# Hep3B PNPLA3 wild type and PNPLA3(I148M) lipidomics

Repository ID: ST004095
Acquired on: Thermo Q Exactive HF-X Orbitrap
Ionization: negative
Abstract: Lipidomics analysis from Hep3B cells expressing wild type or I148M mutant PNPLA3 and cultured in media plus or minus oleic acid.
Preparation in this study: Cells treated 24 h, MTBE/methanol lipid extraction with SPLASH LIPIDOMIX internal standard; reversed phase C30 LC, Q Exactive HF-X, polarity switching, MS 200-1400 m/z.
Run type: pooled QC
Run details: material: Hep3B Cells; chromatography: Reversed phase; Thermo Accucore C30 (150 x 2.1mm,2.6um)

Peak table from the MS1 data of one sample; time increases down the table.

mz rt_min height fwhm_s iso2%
426.4034 12.16 5.2e4 26 -
583.2583 12.16 4.4e4 4 -
711.6529 12.16 4.4e4 17 -
668.5474 12.17 3.5e5 9 -
934.6479 12.17 1.2e5 9 -
846.5276 12.17 1.1e5 10 -
582.7771 12.17 1.0e5 7 -
743.5949 12.17 1.0e5 30 -
1290.0325 12.17 8.6e4 5 -
608.5067 12.17 8.6e4 7 -
816.5092 12.17 7.1e4 4 -
650.8107 12.17 6.5e4 7 -
786.5681 12.17 6.2e4 7 -
841.6257 12.17 6.1e4 18 -
482.3358 12.17 5.9e4 22 -
816.5186 12.17 5.9e4 4 -
203.0597 12.17 5.8e4 40 -
1122.7155 12.19 1.7e5 7 -
888.4984 12.19 1.2e5 7 -
214.4708 12.19 1.2e5 5 -
882.4815 12.19 9.2e4 6 -
294.1793 12.19 7.1e4 14 -
621.5215 12.19 6.6e4 8 -
650.1979 12.19 5.3e4 3 -
227.0922 12.19 4.8e4 11 -
735.5197 12.20 1.8e5 7 -
570.5100 12.20 1.6e5 6 -
737.6784 12.20 8.8e4 9 -
788.5891 12.20 7.4e4 6 -
866.5101 12.20 6.0e4 8 -
743.6335 12.20 5.1e4 16 -
239.0921 12.20 4.7e4 26 -
716.6150 12.20 4.1e4 16 -
645.4496 12.20 3.8e4 19 -
863.5616 12.22 1.5e5 10 -
805.6659 12.22 8.7e4 7 -
880.5331 12.23 1.5e5 12 -
638.4979 12.23 8.7e4 6 -
462.3227 12.23 6.1e4 4 -
248.9727 12.25 2.0e5 39 -
762.6000 12.25 2.0e5 30 -
902.5148 12.25 1.7e5 11 -
735.5816 12.25 1.5e5 26 -
495.4784 12.25 8.0e4 33 -
742.6327 12.25 7.3e4 27 -
221.1543 12.25 6.4e4 35 -
795.5888 12.25 5.8e4 6 -
725.5137 12.25 4.3e4 6 -
934.5810 12.25 3.7e4 8 -
896.4992 12.26 1.3e5 10 -
769.5739 12.26 1.3e5 17 -
860.5909 12.26 7.7e4 13 -
970.5016 12.26 7.7e4 12 -
719.5863 12.26 7.0e4 29 -
964.4862 12.26 6.2e4 12 -
407.1686 12.26 5.8e4 19 -
1038.4895 12.26 5.7e4 4 -
228.9054 12.26 5.6e4 13 -
967.5538 12.26 5.2e4 4 -
926.5325 12.26 5.0e4 12 -
329.0326 12.28 1.1e5 20 -
815.6043 12.29 2.3e5 34 -
826.6346 12.29 1.5e5 13 -
859.5898 12.29 8.1e4 25 -
930.6236 12.29 7.3e4 13 -
1032.4723 12.29 3.8e4 6 -
749.6053 12.29 3.8e4 8 -
762.5363 12.31 1.5e5 14 -
249.9636 12.31 1.5e5 14 -
212.9105 12.31 5.2e4 12 -
903.6043 12.31 4.5e4 6 -
226.9781 12.32 2.4e5 14 -
299.9189 12.32 1.3e5 16 -
304.9139 12.32 5.7e4 24 -
952.5505 12.32 4.7e4 12 -
232.9863 12.32 4.5e4 9 -
384.9353 12.32 3.8e4 9 -
271.0159 12.33 7.8e4 19 -
264.9343 12.33 4.4e4 13 -
1233.7840 12.33 3.9e4 5 -
212.9788 12.35 2.9e5 61 -
249.9779 12.35 1.3e5 61 -
310.9309 12.35 7.0e4 22 -
910.5780 12.35 5.0e4 9 -
799.5500 12.36 2.8e5 7 -
800.5468 12.36 2.5e5 20 -
242.9433 12.36 1.9e5 30 -
698.5141 12.36 9.5e4 8 -
300.0964 12.36 8.5e4 23 -
770.5746 12.36 7.0e4 16 -
226.9656 12.36 5.4e4 29 -
960.6637 12.36 4.3e4 7 -
275.0764 12.36 4.3e4 12 -
812.5816 12.38 2.9e5 10 -
690.5080 12.38 6.6e4 7 -
344.9790 12.40 7.0e4 32 -
964.5509 12.40 6.9e4 8 -
727.6003 12.40 5.2e4 13 -
468.4502 12.40 4.8e4 20 -
720.5895 12.40 4.2e4 14 -
699.5182 12.41 4.4e4 8 -
762.5663 12.42 2.6e5 12 -
1207.7702 12.42 6.8e4 5 -
788.5834 12.42 6.5e4 6 -
860.5439 12.42 6.2e4 4 -
523.5097 12.42 4.1e4 13 -
911.5731 12.44 1.6e5 5 -
948.5927 12.44 1.2e5 5 -
724.5303 12.44 1.0e5 6 -
666.5101 12.44 4.7e4 10 -
914.5348 12.46 2.2e5 4 -
946.5801 12.46 1.8e5 4 -
562.5206 12.46 1.2e5 4 -
727.6478 12.46 1.2e5 4 -
484.9998 12.46 8.3e4 28 -
801.6142 12.47 2.3e5 6 -
908.5206 12.48 2.9e5 7 -
1509.1583 12.48 2.8e5 4 -
1639.1729 12.48 2.0e5 3 -
743.5361 12.48 1.4e5 4 -
1614.1640 12.48 1.3e5 4 -
1535.1720 12.50 2.7e5 5 -
784.9276 12.50 1.9e5 4 -
1607.1272 12.51 3.0e5 4 -
1527.1194 12.53 2.4e5 10 -
1647.1419 12.54 2.4e5 6 -
201.4000 12.56 2.8e5 15 -
1526.1133 12.57 2.8e5 11 -
744.5934 12.60 3.1e5 6 -
807.5413 12.61 2.6e5 11 -
886.6106 12.64 3.4e5 5 -
804.7399 12.64 3.3e5 12 -
940.5509 12.64 3.1e5 13 -
302.8290 12.64 2.2e5 29 -
918.5547 12.66 3.2e5 14 -
773.5964 12.66 3.2e5 3 -
755.5439 12.66 2.6e5 5 -
888.5371 12.67 2.8e5 3 -
302.8328 12.67 2.2e5 23 -
1658.1564 12.69 3.0e5 14 -
1685.1727 12.70 2.3e5 8 -
832.0587 12.70 2.2e5 9 -
207.8987 12.72 2.1e5 16 -
824.6484 12.73 2.9e5 8 -
207.6535 12.73 2.9e5 12 -
944.5717 12.73 2.5e5 9 -
838.6296 12.74 3.0e5 9 -
826.5595 12.74 2.1e5 10 -
833.5553 12.74 1.9e5 6 -
914.5532 12.76 2.5e5 4 -
963.6276 12.76 2.4e5 6 -
207.9039 12.76 2.0e5 9 -
1624.1469 12.76 1.3e5 4 -
831.1519 12.77 2.7e5 7 -
966.5653 12.77 2.6e5 9 -
803.6189 12.77 2.5e5 4 -
1570.1041 12.77 2.3e5 10 -
847.5844 12.79 1.8e5 14 -
846.4807 12.80 2.1e5 7 -
866.5777 12.82 1.7e5 6 -
1030.8764 12.83 2.3e5 4 -
281.2490 12.83 2.3e5 14 -
806.5380 12.83 2.0e5 6 -
1641.1870 12.84 1.9e5 13 -
1596.1196 12.84 1.8e5 7 -
743.1652 12.87 2.8e5 7 -
922.5798 12.87 2.7e5 16 -
311.1685 12.89 2.0e5 16 -
856.5272 12.90 2.9e5 10 -
1508.0669 12.90 2.8e5 7 -
826.5007 12.90 2.8e5 9 -
1640.1820 12.92 1.9e5 11 -
1579.1499 12.93 2.0e5 16 -
818.5932 12.95 3.1e5 8 -
1484.0701 12.95 2.9e5 11 -
862.5596 12.95 2.3e5 11 -
1174.2923 12.95 2.1e5 6 -
710.6500 12.95 1.7e5 19 -
1532.0748 12.97 2.1e5 9 -
303.2329 13.00 2.2e5 5 -
425.4002 13.00 1.6e5 7 -
767.9171 13.02 2.9e5 7 -
649.5142 13.02 2.4e5 24 -
473.2824 13.02 1.9e5 17 -
760.3526 13.03 2.6e5 4 -
1485.0710 13.03 2.3e5 9 -
1075.8869 13.03 2.1e5 7 -
767.1376 13.05 2.6e5 11 -
664.5153 13.05 2.4e5 6 -
731.6214 13.05 1.9e5 17 -
913.5817 13.06 3.2e5 6 -
747.6166 13.06 3.0e5 17 -
801.5639 13.09 2.8e5 6 -
701.5840 13.09 2.1e5 18 -
701.5136 13.09 1.2e5 4 -
481.3323 13.10 1.9e5 34 -
857.5334 13.10 1.1e5 13 -
1582.0957 13.10 9.3e4 4 -
826.5606 13.12 3.2e5 15 -
784.5117 13.12 2.3e5 5 -
652.5127 13.12 1.5e5 6 -
1044.8550 13.12 9.7e4 10 -
777.6114 13.13 3.3e5 12 -
1327.8094 13.13 1.5e5 6 -
1575.1410 13.13 1.0e5 6 -
866.5829 13.13 8.8e4 13 -
928.5309 13.13 7.3e4 6 -
859.6185 13.15 1.1e5 7 -
1617.1858 13.15 7.4e4 20 -
804.1539 13.15 6.1e4 6 -
844.5392 13.15 5.8e4 18 -
879.5942 13.15 5.6e4 4 -
207.6531 13.15 4.9e4 18 -
968.5708 13.15 4.5e4 6 -
1590.1666 13.16 1.2e5 11 -
934.5342 13.16 1.1e5 20 -
874.5706 13.16 1.1e5 20 -
846.5478 13.16 1.1e5 11 -
775.5951 13.16 1.0e5 10 -
830.1511 13.16 8.2e4 5 -
219.8782 13.16 5.2e4 21 -
462.3224 13.16 4.2e4 3 -
904.5280 13.18 6.7e4 5 -
839.6077 13.18 6.6e4 15 -
1574.1358 13.18 6.3e4 6 -
297.1622 13.18 5.3e4 18 -
667.5137 13.18 4.5e4 21 -
704.5233 13.19 1.6e5 10 -
900.5843 13.19 1.5e5 20 -
1592.1752 13.19 6.7e4 13 -
914.5530 13.19 6.3e4 12 -
944.5726 13.19 5.2e4 18 -
823.6589 13.19 4.7e4 3 -
271.2278 13.19 3.9e4 6 -
837.6124 13.21 7.3e4 13 -
761.5171 13.21 6.9e4 19 -
496.4817 13.21 5.2e4 41 -
214.1346 13.22 1.5e5 110 -
830.6852 13.22 1.4e5 17 -
961.5523 13.22 9.1e4 20 -
1596.1182 13.22 7.0e4 11 -
411.3843 13.22 6.5e4 41 -
872.4975 13.23 2.4e5 11 -
966.5662 13.23 1.9e5 28 -
1503.1202 13.23 1.4e5 10 -
817.5736 13.23 5.8e4 15 -
1532.0824 13.23 5.3e4 6 -
1565.1564 13.23 4.3e4 14 -
863.5661 13.25 2.8e5 6 -
1379.8416 13.25 2.2e5 8 31
940.4854 13.25 1.4e5 11 -
830.5003 13.25 1.4e5 21 -
826.5017 13.25 1.0e5 8 -
853.5785 13.25 6.5e4 15 -
715.6130 13.25 6.3e4 23 -
702.5876 13.25 6.3e4 14 -
947.5046 13.25 4.8e4 15 -
1512.0947 13.25 4.5e4 5 -
239.0922 13.25 4.5e4 22 -
1030.8771 13.25 4.4e4 5 -
242.1760 13.25 4.2e4 30 -
232.9311 13.25 4.0e4 19 -
864.6123 13.25 4.0e4 5 -
1528.1322 13.26 2.3e5 9 -
803.5652 13.26 2.3e5 63 -
1530.1360 13.26 9.8e4 10 -
216.8792 13.26 4.8e4 18 -
787.5339 13.26 4.5e4 27 -
750.5447 13.28 1.6e5 8 -
1486.0834 13.28 1.4e5 8 -
1008.4728 13.28 6.6e4 7 -
812.5853 13.28 6.2e4 14 -
743.1684 13.28 5.0e4 8 -
1192.7555 13.30 2.1e5 8 37
1480.8885 13.30 1.7e5 7 59
1097.8606 13.30 1.4e5 13 -
946.5016 13.30 9.0e4 16 -
748.4716 13.30 9.0e4 5 -
736.6783 13.30 8.1e4 9 -
1597.1194 13.30 6.5e4 10 -
823.6599 13.30 5.4e4 9 -
211.0971 13.30 4.7e4 18 -
853.6444 13.31 1.9e5 18 18
960.5508 13.31 1.6e5 22 -
831.0304 13.31 6.6e4 12 -
426.4035 13.31 4.5e4 20 -
801.5728 13.32 3.4e5 11 -
915.5989 13.32 2.2e5 6 -
815.6051 13.32 2.0e5 14 -
839.5630 13.32 1.6e5 12 -
804.4884 13.32 7.4e4 4 -
859.5850 13.32 6.6e4 8 -
1008.5387 13.32 5.8e4 29 -
1096.5236 13.32 4.5e4 16 -
462.3224 13.32 4.2e4 12 -
869.5626 13.32 4.0e4 8 -
215.1285 13.32 3.9e4 13 -
842.5915 13.34 1.3e5 18 -
800.5621 13.34 9.1e4 8 -
901.5860 13.34 4.9e4 18 -
1028.5370 13.35 6.9e4 18 -
690.5294 13.35 6.0e4 4 -
686.5738 13.35 5.0e4 8 -
869.6095 13.35 3.8e4 18 -
957.5686 13.37 2.9e5 5 -
1002.5210 13.37 4.8e4 6 -
923.5838 13.37 4.5e4 9 -
829.5843 13.38 1.1e5 28 -
967.5692 13.38 1.0e5 23 -
843.5939 13.38 1.0e5 24 -
811.5791 13.38 1.0e5 19 -
1034.5530 13.38 8.3e4 24 -
622.5421 13.38 7.0e4 7 -
207.0883 13.38 5.8e4 32 -
1025.5571 13.38 5.1e4 5 -
777.6361 13.40 1.8e5 11 -
862.5978 13.40 1.6e5 15 -
873.6699 13.40 6.8e4 13 -
764.5243 13.40 4.8e4 23 -
910.5203 13.40 4.5e4 5 -
243.1600 13.40 3.9e4 44 -
888.5406 13.40 3.7e4 12 -
878.5894 13.41 7.7e4 30 -
822.5274 13.41 5.9e4 10 -
842.5328 13.43 1.3e5 7 -
877.5817 13.43 7.8e4 8 -
935.5402 13.43 3.8e4 9 -
1150.7472 13.44 3.3e5 7 22
940.5512 13.44 1.3e5 30 -
750.5313 13.44 6.5e4 17 -
657.4749 13.44 5.2e4 15 -
1353.8245 13.47 2.6e5 6 27
629.4810 13.47 4.7e4 6 -
697.4697 13.49 4.4e4 6 -
1030.7054 13.50 1.6e5 8 22
848.5431 13.50 5.8e4 10 -
1166.7422 13.50 4.3e4 7 -
1454.8754 13.50 4.1e4 8 -
904.6198 13.52 1.3e5 8 -
285.2072 13.52 3.7e4 52 -
860.5605 13.53 6.8e4 7 -
723.4872 13.55 6.1e4 7 -
786.6105 13.55 4.5e4 9 -
704.5235 13.56 1.7e5 8 -
906.6226 13.56 1.4e5 14 -
674.5133 13.56 8.9e4 8 -
1192.7184 13.56 4.3e4 5 -
1078.7256 13.56 4.1e4 4 -
1066.6734 13.58 1.2e5 9 -
954.5679 13.58 1.1e5 27 -
655.4965 13.58 8.0e4 9 -
397.3686 13.58 6.5e4 37 -
271.2280 13.58 3.8e4 21 -
1251.7923 13.59 1.2e5 6 -
863.5620 13.59 5.1e4 14 -
611.4896 13.59 4.0e4 7 -
915.5978 13.61 3.3e5 7 22
892.5312 13.61 5.0e4 14 -
610.5411 13.62 8.8e4 5 -
687.5218 13.62 5.2e4 6 -
951.6133 13.62 3.9e4 27 -
297.2434 13.62 3.8e4 41 -
860.5450 13.64 1.9e5 7 -
568.5312 13.64 1.9e5 6 -
874.6095 13.64 1.3e5 5 -
862.5578 13.64 1.1e5 13 -
941.6124 13.64 7.0e4 5 -
1034.4877 13.64 6.6e4 8 -
757.6456 13.64 5.0e4 23 -
636.5187 13.64 4.1e4 6 -
784.5849 13.64 4.1e4 33 -
926.6026 13.64 4.0e4 14 -
824.5422 13.65 1.7e5 12 -
912.5954 13.65 1.4e5 20 -
774.8001 13.65 5.7e4 9 -
928.5317 13.65 5.5e4 8 -
860.4980 13.65 5.3e4 11 -
1244.7511 13.65 4.8e4 5 -
835.5799 13.65 4.5e4 16 -
949.5530 13.65 4.0e4 15 -
845.6579 13.65 3.9e4 17 -
798.5274 13.67 3.5e5 9 -
898.5146 13.67 2.1e5 7 -
841.6469 13.67 1.8e5 22 -
1464.8926 13.67 1.6e5 6 30
866.5158 13.67 1.1e5 10 -
859.6202 13.67 9.9e4 13 -
728.5525 13.67 7.8e4 10 -
966.5012 13.67 7.1e4 7 -
774.8046 13.67 7.1e4 9 -
768.9367 13.67 6.8e4 5 -
950.6099 13.67 6.3e4 21 -
768.1560 13.67 5.5e4 7 -
992.5817 13.67 5.4e4 30 -
1500.1031 13.67 4.8e4 5 -
775.8192 13.67 3.8e4 5 -
904.5305 13.68 2.9e5 8 21
206.9722 13.68 1.1e5 296 -
972.5186 13.68 9.4e4 10 -
1538.1189 13.68 7.6e4 5 -
